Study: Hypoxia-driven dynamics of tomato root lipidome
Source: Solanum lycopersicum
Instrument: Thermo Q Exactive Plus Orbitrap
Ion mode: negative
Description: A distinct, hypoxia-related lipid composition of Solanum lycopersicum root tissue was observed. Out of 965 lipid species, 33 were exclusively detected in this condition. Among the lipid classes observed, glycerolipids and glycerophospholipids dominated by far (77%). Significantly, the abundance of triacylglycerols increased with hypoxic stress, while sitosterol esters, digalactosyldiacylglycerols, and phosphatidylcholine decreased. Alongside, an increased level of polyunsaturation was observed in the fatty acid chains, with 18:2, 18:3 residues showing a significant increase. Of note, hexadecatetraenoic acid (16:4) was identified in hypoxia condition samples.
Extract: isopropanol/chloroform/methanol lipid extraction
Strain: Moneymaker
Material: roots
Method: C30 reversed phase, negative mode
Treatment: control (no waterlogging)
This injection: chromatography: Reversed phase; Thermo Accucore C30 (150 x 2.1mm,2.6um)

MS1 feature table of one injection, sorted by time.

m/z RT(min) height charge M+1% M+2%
383.1893 8.28 2.2e5 1 24 -
158.9674 8.28 8.5e4 - - -
953.5473 8.28 6.6e4 1 39 -
112.9448 8.29 1.3e5 - - -
117.9176 8.33 2.8e5 - - -
121.0280 8.33 1.4e5 - - -
142.9277 8.33 4.2e5 - - -
115.9151 8.33 7.9e4 - - -
115.9156 8.33 6.4e4 - - -
158.9895 8.34 9.5e4 - - -
158.9812 8.35 7.2e4 - - -
142.9277 8.35 4.4e5 - - -
134.8933 8.38 4.1e5 - - -
100.9244 8.38 2.1e5 - - -
112.9457 8.38 1.4e5 - - -
146.9222 8.38 1.1e5 - - -
158.9675 8.38 7.1e4 - - -
158.9894 8.40 1.0e5 - - -
113.9248 8.41 4.3e5 - - -
112.9448 8.41 1.1e5 - - -
112.9806 8.41 9.4e4 - - -
113.0226 8.42 1.5e5 - - -
194.0814 8.42 7.6e4 - - -
159.0382 8.42 6.7e4 - - -
115.9590 8.42 6.5e4 - - -
261.9139 8.44 7.2e4 - - -
158.9894 8.45 7.0e4 - - -
624.4243 8.46 2.2e5 1 35 8
113.0224 8.47 1.3e5 - - -
619.4212 8.51 2.3e5 1 39 -
112.9459 8.53 1.1e5 - - -
113.9248 8.53 3.8e5 - - -
158.9675 8.55 6.5e4 - - -
117.9176 8.56 2.5e5 - - -
100.9244 8.56 2.1e5 - - -
130.9276 8.56 1.6e5 - - -
131.9143 8.57 2.2e5 - - -
158.9895 8.57 8.9e4 - - -
113.9248 8.58 5.0e5 - - -
112.9801 8.58 1.4e5 - - -
115.9151 8.58 7.1e4 - - -
142.9277 8.59 5.0e5 - - -
134.8933 8.59 4.2e5 - - -
113.0230 8.59 1.8e5 - - -
173.9252 8.59 1.3e5 - - -
256.9060 8.59 1.2e5 - - -
336.8554 8.59 9.3e4 - - -
115.9595 8.59 7.8e4 - - -
144.9173 8.59 6.3e4 - - -
334.8544 8.59 6.2e4 - - -
837.4825 8.61 1.8e5 1 59 19
131.9143 8.63 2.0e5 - - -
143.0701 8.63 6.5e4 - - -
144.9163 8.63 6.4e4 - - -
853.4869 8.64 3.7e5 1 48 14
113.9248 8.66 4.2e5 - - -
131.0337 8.66 9.8e4 - - -
160.9343 8.67 1.0e5 - - -
142.9277 8.68 4.7e5 - - -
303.8983 8.68 2.8e5 - - -
199.8502 8.70 2.4e5 - - -
112.9447 8.70 1.3e5 - - -
417.8755 8.70 7.8e4 - - -
112.9802 8.71 1.3e5 - - -
594.3775 8.71 1.1e5 1 33 -
158.9895 8.71 8.6e4 - - -
115.9154 8.73 6.8e4 - - -
113.9248 8.73 4.7e5 - - -
112.9804 8.73 1.4e5 - - -
112.9458 8.73 1.2e5 - - -
112.9807 8.76 1.1e5 - - -
113.9248 8.77 4.7e5 - - -
736.4921 8.78 5.4e5 1 45 13
304.8983 8.78 6.6e4 - - -
112.9450 8.78 1.2e5 - - -
115.8790 8.78 6.3e4 - - -
117.9237 8.81 8.1e4 - - -
142.9277 8.82 4.6e5 - - -
117.9176 8.82 3.0e5 - - -
113.9248 8.83 4.9e5 - - -
158.9895 8.83 8.7e4 - - -
115.9153 8.83 7.3e4 - - -
117.9176 8.86 2.9e5 - - -
257.9083 8.86 1.4e5 - - -
608.3930 8.87 6.5e4 1 39 -
142.9277 8.89 5.0e5 - - -
130.9276 8.89 1.8e5 - - -
112.9802 8.89 1.5e5 - - -
112.9807 8.89 1.3e5 - - -
112.9460 8.89 1.3e5 - - -
144.9162 8.89 6.9e4 - - -
144.9173 8.89 6.6e4 - - -
112.9894 8.91 6.8e4 - - -
113.0231 8.92 1.7e5 - - -
115.9601 8.92 6.9e4 - - -
607.4214 8.94 1.2e5 - - -
112.9449 8.95 1.3e5 - - -
115.9152 8.95 7.4e4 - - -
115.8788 8.95 7.0e4 - - -
112.9800 8.95 1.5e5 - - -
158.9895 8.95 9.5e4 - - -
158.9676 8.95 6.2e4 - - -
333.8557 8.99 6.6e4 - - -
100.9244 8.99 2.6e5 - - -
115.9152 8.99 8.6e4 - - -
113.9247 9.00 5.1e5 - - -
115.9589 9.00 6.7e4 - - -
113.0231 9.03 1.6e5 - - -
100.9244 9.05 2.5e5 - - -
131.9143 9.06 2.3e5 1 10 -
158.9676 9.06 7.5e4 - - -
159.0383 9.08 6.2e4 - - -
113.9248 9.09 4.9e5 - - -
117.9176 9.09 3.2e5 - - -
765.4710 9.09 1.0e5 1 41 -
115.9603 9.09 6.9e4 - - -
142.9277 9.10 5.3e5 - - -
796.5132 9.10 1.1e5 1 53 20
158.9811 9.10 7.3e4 - - -
115.9157 9.11 7.0e4 - - -
138.0183 9.14 1.2e5 - - -
117.9176 9.14 3.1e5 - - -
130.9276 9.14 2.1e5 - - -
134.9205 9.14 1.2e5 - - -
112.9808 9.15 1.3e5 - - -
115.9589 9.15 7.6e4 - - -
142.9278 9.16 4.9e5 - - -
112.9802 9.16 1.4e5 - - -
158.9677 9.16 8.1e4 - - -
144.9162 9.16 7.2e4 - - -
101.9226 9.19 8.6e4 - - -
158.9894 9.19 7.7e4 - - -
144.9172 9.19 6.2e4 - - -
113.0235 9.19 1.5e5 - - -
477.3946 9.22 2.6e5 1 36 -
112.9450 9.22 1.4e5 - - -
158.9094 9.22 6.7e4 - - -
619.4212 9.23 2.2e5 1 34 -
121.0280 9.23 1.6e5 1 10 -
160.9781 9.23 1.2e5 - - -
131.9143 9.24 2.0e5 - - -
112.9803 9.24 1.3e5 - - -
149.9356 9.25 3.8e5 - - -
114.9326 9.25 3.0e5 - - -
145.0494 9.25 2.0e5 - - -
115.9153 9.25 8.3e4 - - -
115.8789 9.25 7.4e4 - - -
115.9158 9.25 6.4e4 - - -
113.9248 9.26 5.3e5 - - -
113.9874 9.26 4.6e5 - - -
117.9176 9.26 3.3e5 - - -
158.9812 9.26 7.2e4 - - -
158.9679 9.26 7.2e4 - - -
134.8933 9.27 3.0e5 - - -
112.9462 9.27 9.5e4 - - -
144.9281 9.27 7.0e4 - - -
112.9801 9.28 1.3e5 - - -
113.0238 9.28 1.2e5 - - -
103.0385 9.28 9.8e4 - - -
158.9896 9.28 8.4e4 - - -
113.9874 9.35 4.3e5 - - -
239.0591 9.35 6.6e4 - - -
803.1966 9.36 2.9e5 1 71 60
146.9222 9.36 1.1e5 - - -
633.4369 9.36 7.6e4 - - -
113.0232 9.38 1.5e5 - - -
113.0224 9.40 1.6e5 - - -
112.9801 9.40 1.2e5 - - -
591.3876 9.41 6.8e4 1 32 -
477.3946 9.42 2.6e5 1 36 7
113.9248 9.43 2.3e5 - - -
638.4399 9.43 9.3e4 1 45 -
116.9194 9.44 5.3e5 - - -
116.9194 9.46 4.8e5 - - -
113.9874 9.46 3.9e5 - - -
248.9601 9.47 1.3e5 - - -
158.9896 9.48 9.6e4 - - -
839.4979 9.53 1.9e5 1 43 20
112.9808 9.56 1.3e5 - - -
113.0230 9.57 1.4e5 - - -
109.0662 9.57 1.2e5 - - -
142.9277 9.58 2.6e5 - - -
817.4871 9.58 1.7e5 1 45 16
112.9800 9.59 1.3e5 - - -
109.1778 9.59 6.8e4 - - -
608.3930 9.64 8.6e4 1 41 -
113.9874 9.65 3.7e5 - - -
113.9248 9.65 3.6e5 - - -
142.9277 9.66 3.6e5 - - -
550.3875 9.69 3.9e5 - - -
113.0235 9.69 1.3e5 - - -
838.4324 9.70 7.8e4 1 63 -
117.9348 9.72 5.3e5 - - -
222.8775 9.72 4.0e5 - - -
142.9277 9.72 3.7e5 - - -
200.8580 9.72 3.6e5 - - -
220.8768 9.72 2.7e5 - - -
117.9176 9.72 2.4e5 - - -
224.8796 9.72 1.8e5 - - -
136.8903 9.72 1.7e5 - - -
221.8781 9.72 1.5e5 - - -
336.8553 9.72 1.1e5 1 18 42
780.4815 9.72 8.3e4 - - -
184.8888 9.72 7.2e4 - - -
188.8868 9.72 7.1e4 - - -
260.8988 9.72 7.0e4 - - -
330.8567 9.72 6.8e4 - - -
113.9247 9.73 3.9e5 - - -
621.4367 9.73 3.1e5 1 40 -
219.8779 9.73 2.5e5 - - -
216.8789 9.73 2.4e5 - - -
259.9004 9.73 2.2e5 - - -
218.8772 9.73 1.7e5 - - -
551.3909 9.73 1.2e5 - - -
256.9060 9.73 1.1e5 - - -
190.8874 9.73 1.0e5 - - -
201.8582 9.73 8.3e4 - - -
334.8544 9.73 7.9e4 - - -
135.8935 9.73 7.7e4 - - -
187.8878 9.73 7.2e4 - - -
333.8557 9.73 7.2e4 - - -
113.0225 9.76 1.5e5 - - -
791.4943 9.76 1.1e5 1 42 16
806.4968 9.77 1.4e5 1 49 17
117.9349 9.81 4.9e5 - - -
112.9450 9.82 1.4e5 - - -
113.9248 9.83 3.2e5 - - -
112.9807 9.83 1.2e5 - - -
158.9895 9.83 9.6e4 - - -
112.9802 9.84 1.3e5 - - -
810.5287 9.84 9.6e4 1 51 -
156.9798 9.86 4.4e5 - - -
113.9874 9.89 4.4e5 - - -
142.9277 9.89 3.5e5 - - -
789.5152 9.89 1.1e5 1 50 17
115.9150 9.89 6.8e4 - - -
158.9681 9.89 6.8e4 - - -
117.9176 9.90 2.4e5 - - -
130.9276 9.91 1.4e5 - - -
156.9799 9.91 4.7e5 - - -
112.9463 9.93 1.1e5 - - -
691.4339 9.93 9.8e4 - - -
162.8922 9.93 9.2e4 - - -
113.9248 9.94 4.3e5 - - -
113.0229 9.94 1.7e5 - - -
190.9202 9.94 7.7e4 - - -
115.9593 9.94 6.6e4 - - -
158.9676 9.94 6.6e4 - - -
144.9162 9.94 6.2e4 - - -
772.5132 9.95 2.4e5 1 45 14
213.9100 9.95 1.9e5 - - -
134.9204 9.95 9.5e4 - - -
160.9172 9.97 1.7e5 - - -
101.9226 9.97 6.9e4 - - -
113.9874 9.98 4.7e5 - - -
142.9277 9.98 4.5e5 - - -
118.9227 9.98 3.8e5 - - -
117.9176 9.98 3.0e5 - - -
146.9206 9.98 2.2e5 - - -
112.9882 9.98 1.6e5 - - -
145.9255 9.98 1.1e5 - - -
257.9083 9.98 1.1e5 - - -
115.9235 9.98 7.9e4 - - -
201.8582 9.98 7.9e4 - - -
228.9936 9.98 7.7e4 - - -
144.9281 9.98 6.9e4 - - -
158.9810 9.98 6.4e4 - - -
115.8782 9.98 6.2e4 - - -
149.9356 9.99 3.8e5 - - -
303.8982 9.99 1.9e5 1 25 -
199.8502 9.99 1.5e5 - - -
160.9781 9.99 1.0e5 - - -
210.9157 9.99 9.9e4 - - -
729.4712 10.01 1.0e5 1 46 15
805.4864 10.01 8.6e4 1 48 -
160.9343 10.03 9.6e4 - - -
115.9151 10.03 7.7e4 - - -
333.8557 10.03 6.5e4 - - -
767.4865 10.03 5.2e5 1 47 15
146.9221 10.03 8.2e4 - - -
103.0385 10.04 1.1e5 - - -
145.0493 10.05 1.8e5 - - -
158.9895 10.05 1.1e5 - - -
113.9248 10.06 4.7e5 - - -
764.4869 10.07 2.5e5 1 47 12
146.9264 10.07 1.0e5 - - -
134.9205 10.10 9.5e4 - - -
824.5442 10.11 1.1e5 1 47 16
342.8547 10.11 8.1e4 - - -
112.9807 10.13 1.3e5 - - -
115.9157 10.13 6.3e4 - - -
130.9276 10.14 1.6e5 - - -
798.5287 10.16 4.3e5 1 57 16
920.5949 10.16 1.7e5 1 57 -
112.9801 10.16 1.5e5 - - -
778.5027 10.16 8.5e4 1 40 -
100.9244 10.16 2.2e5 - - -
145.0493 10.16 1.9e5 - - -
722.4765 10.16 1.7e5 1 46 12
101.9399 10.16 9.1e4 - - -
341.8570 10.16 6.2e4 - - -
115.8793 10.19 6.3e4 - - -
113.0232 10.22 1.8e5 - - -
667.5307 10.22 1.5e5 1 47 9
134.8933 10.22 3.0e5 - - -
567.3897 10.22 1.7e5 1 41 11
158.9676 10.22 6.2e4 - - -
113.9248 10.23 4.6e5 - - -
752.5233 10.23 7.2e4 1 45 -
156.9799 10.24 4.7e5 1 6 5
130.9276 10.25 1.8e5 - - -
142.9277 10.26 4.7e5 - - -
114.9326 10.26 2.8e5 - - -
793.5110 10.26 8.0e4 - - -
144.9165 10.26 6.2e4 - - -
113.9874 10.27 4.6e5 - - -
118.9228 10.27 3.4e5 - - -
131.9143 10.27 1.9e5 - - -
112.9799 10.27 1.6e5 - - -
102.9304 10.27 8.1e4 - - -
113.0218 10.27 7.6e4 - - -
158.9682 10.27 6.9e4 - - -
718.4743 10.27 6.6e4 - - -
134.8933 10.27 2.8e5 - - -
118.9254 10.27 1.4e5 - - -
256.9060 10.27 9.2e4 - - -
160.8915 10.27 6.5e4 - - -
815.4983 10.28 3.0e5 1 48 16
130.9276 10.28 1.7e5 - - -
131.0336 10.28 9.6e4 - - -
957.5790 10.28 8.3e4 1 55 28
158.9812 10.28 6.9e4 - - -
112.9803 10.29 1.4e5 - - -
717.4712 10.29 1.3e5 - - -
684.4608 10.30 1.6e5 1 45 -
652.4557 10.30 1.4e5 1 53 -
744.5266 10.30 1.3e5 1 49 14
112.9457 10.32 1.5e5 - - -
594.4347 10.33 1.5e5 1 56 14
248.9601 10.33 1.4e5 - - -
776.5531 10.33 1.1e5 1 43 13
526.4472 10.35 1.0e5 1 52 -
112.9805 10.36 1.0e5 - - -
819.5011 10.36 8.0e4 1 42 -
794.4973 10.40 1.6e5 1 47 14
880.2136 10.40 7.7e4 1 59 -
112.9807 10.44 7.1e4 - - -
710.4763 10.46 7.8e4 - - -
933.5036 10.46 7.7e4 1 65 26
887.5134 10.47 4.0e5 1 48 15
841.5129 10.50 1.3e5 1 49 16
112.9803 10.52 7.0e4 - - -
786.5289 10.53 4.7e5 1 43 13
146.9223 10.53 1.1e5 - - -
836.5162 10.60 9.0e4 1 44 -
934.5067 10.62 1.6e5 1 43 16
112.9804 10.63 7.4e4 - - -
877.2151 10.63 4.3e5 1 83 66
983.5942 10.63 3.5e5 1 60 22
113.9248 10.63 1.6e5 - - -
933.5035 10.64 2.4e5 - - -
239.0592 10.64 8.3e4 - - -
231.9312 10.65 1.5e5 - - -
112.9448 10.65 1.0e5 - - -
113.9874 10.67 3.3e5 - - -
112.9807 10.67 1.1e5 - - -
100.9244 10.67 1.0e5 - - -
113.9248 10.68 2.2e5 - - -
112.9801 10.68 1.0e5 - - -
789.5150 10.68 7.0e4 1 39 -
112.9801 10.69 1.2e5 - - -
200.8580 10.69 7.4e4 - - -
158.9896 10.70 8.2e4 - - -
112.9454 10.71 1.3e5 - - -
116.9194 10.72 5.6e5 - - -
113.9874 10.72 3.9e5 - - -
113.9248 10.72 2.4e5 - - -
226.9779 10.72 2.1e5 - - -
212.9101 10.73 4.6e5 - - -
156.9799 10.73 3.3e5 - - -
117.9176 10.73 1.5e5 - - -
112.9800 10.73 1.2e5 - - -
149.9356 10.76 3.3e5 - - -
113.0228 10.76 1.6e5 - - -
447.3477 10.76 1.0e5 - - -
782.4979 10.76 6.6e4 1 56 -
116.9195 10.77 5.0e5 - - -
756.4818 10.77 3.0e5 1 43 13
143.0701 10.77 6.4e4 - - -
112.9461 10.78 7.2e4 - - -
116.9195 10.81 4.5e5 - - -
136.8903 10.82 8.9e4 - - -
765.5148 10.82 6.6e4 1 39 -
158.9896 10.82 6.2e4 - - -
117.9349 10.83 3.3e5 - - -
134.8933 10.83 2.7e5 - - -
145.0858 10.83 7.7e4 - - -
819.5013 10.85 1.5e5 1 45 15
113.0231 10.85 1.3e5 - - -
112.9802 10.86 1.0e5 - - -
